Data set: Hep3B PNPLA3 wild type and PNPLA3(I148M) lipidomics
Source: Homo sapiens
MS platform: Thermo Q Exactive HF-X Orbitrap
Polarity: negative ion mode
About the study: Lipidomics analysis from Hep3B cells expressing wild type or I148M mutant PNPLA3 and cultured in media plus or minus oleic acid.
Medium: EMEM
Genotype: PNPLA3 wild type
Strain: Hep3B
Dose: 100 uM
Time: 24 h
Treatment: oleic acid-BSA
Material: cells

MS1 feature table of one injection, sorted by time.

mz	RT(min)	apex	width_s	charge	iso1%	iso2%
248.8885	19.91	2.2e5	6	-	-	-
274.9765	19.91	1.7e5	28	-	-	-
1479.0113	19.91	1.4e5	15	-	-	-
219.8782	19.91	1.0e5	22	-	-	-
248.9694	19.91	9.1e4	4	-	-	-
695.6548	19.91	5.3e4	69	-	-	-
1377.9795	19.91	4.3e4	12	-	-	-
1403.9943	19.93	4.2e5	13	1	85	45
248.9756	19.93	1.6e5	10	-	-	-
975.7655	19.93	1.5e5	4	1	86	-
250.1085	19.93	1.3e5	9	-	-	-
247.8197	19.93	1.3e5	9	-	-	-
216.8792	19.93	8.3e4	38	-	-	-
248.9317	19.93	7.1e4	11	-	-	-
248.9928	19.93	6.6e4	10	-	-	-
714.5020	19.94	7.3e4	5	-	-	-
950.7543	19.94	6.9e4	3	-	-	-
218.8776	19.94	6.8e4	36	-	-	-
928.8344	19.94	6.8e4	5	-	-	-
1478.0073	19.96	1.7e5	12	-	-	-
214.3757	19.96	8.4e4	18	-	-	-
949.7498	19.96	6.5e4	3	-	-	-
1545.9926	19.96	4.4e4	18	1	114	-
248.8847	19.97	1.7e5	7	-	-	-
954.8496	19.97	7.8e4	5	1	78	-
727.5104	19.97	5.9e4	8	2	107	-
1519.9799	19.97	4.3e4	14	-	-	-
581.1380	19.99	5.1e4	28	-	-	-
273.9803	19.99	4.6e4	21	-	-	-
498.1531	19.99	4.2e4	18	-	-	-
470.9719	20.00	9.1e4	32	-	-	-
851.7899	20.00	5.9e4	5	-	-	-
480.1633	20.01	1.5e5	79	-	-	-
604.8719	20.01	5.1e4	7	-	-	-
457.0777	20.01	4.6e4	23	-	-	-
793.6291	20.03	8.9e4	9	1	59	-
715.6132	20.03	6.2e4	10	1	61	-
296.8925	20.03	5.2e4	29	-	-	-
578.8691	20.03	4.3e4	6	-	-	-
813.5973	20.05	2.2e5	7	1	48	18
797.6022	20.05	1.1e5	8	-	-	-
762.6013	20.05	1.1e5	8	1	54	-
1482.0360	20.05	8.0e4	14	1	81	-
719.5864	20.05	4.8e4	10	-	-	-
650.8676	20.05	4.7e4	6	-	-	-
369.9647	20.05	4.3e4	29	-	-	-
928.8338	20.06	4.6e4	9	-	-	-
607.6037	20.08	1.4e5	97	-	-	-
442.8939	20.08	9.7e4	9	-	-	-
482.1654	20.08	8.4e4	34	-	-	-
373.0496	20.08	4.2e4	47	-	-	-
452.9226	20.09	3.8e5	33	-	-	-
402.9844	20.09	1.4e5	33	-	-	-
536.8838	20.09	1.4e5	12	-	-	-
436.9491	20.09	7.3e4	33	-	-	-
272.0193	20.09	6.3e4	9	-	-	-
308.9159	20.09	5.8e4	32	-	-	-
401.9253	20.09	5.8e4	10	-	-	-
443.0620	20.09	5.7e4	11	-	-	-
238.9315	20.10	1.3e5	34	-	-	-
248.9695	20.10	1.2e5	10	-	-	-
367.9064	20.10	1.0e5	9	-	-	-
224.8799	20.10	6.6e4	23	-	-	-
367.9606	20.10	5.4e4	12	-	-	-
462.8798	20.10	4.7e4	12	-	-	-
942.8496	20.12	1.0e5	5	1	72	-
435.8938	20.12	4.5e4	35	-	-	-
248.7127	20.12	4.4e4	6	-	-	-
317.9511	20.13	9.2e4	8	1	29	-
214.3716	20.13	8.8e4	23	-	-	-
304.9140	20.13	8.5e4	5	-	-	-
357.0111	20.13	5.5e4	10	-	-	-
371.0446	20.13	4.6e4	18	-	-	-
951.7657	20.16	2.4e5	7	1	68	20
977.7814	20.16	1.4e5	6	1	90	36
925.7506	20.16	1.3e5	4	1	71	-
226.9656	20.18	2.7e5	45	-	-	-
215.0045	20.19	8.1e4	10	-	-	-
856.7618	20.19	6.5e4	4	-	-	-
217.0001	20.19	5.5e4	8	-	-	-
268.9543	20.21	4.4e4	30	-	-	-
849.7189	20.22	3.3e5	5	1	58	19
225.0072	20.22	1.1e5	10	-	-	-
404.9290	20.22	1.1e5	29	-	-	-
891.7216	20.22	6.8e4	7	1	71	55
257.0518	20.24	4.6e4	11	-	-	-
904.8334	20.24	4.3e4	9	1	48	-
336.9414	20.25	1.1e5	12	1	17	-
1003.7970	20.25	7.8e4	5	1	61	-
207.0883	20.27	6.3e4	85	-	-	-
211.0972	20.27	6.2e4	98	-	-	-
299.0263	20.27	4.6e4	11	-	-	-
977.7814	20.28	1.5e5	5	1	73	-
228.9633	20.30	5.0e4	38	-	-	-
210.9687	20.30	4.2e4	29	-	-	-
266.9322	20.31	6.6e4	23	-	-	-
429.1505	20.31	5.4e4	10	-	-	-
227.9815	20.33	8.4e4	22	1	23	-
677.6817	20.33	7.8e4	62	-	-	-
248.9796	20.34	1.0e5	7	-	-	-
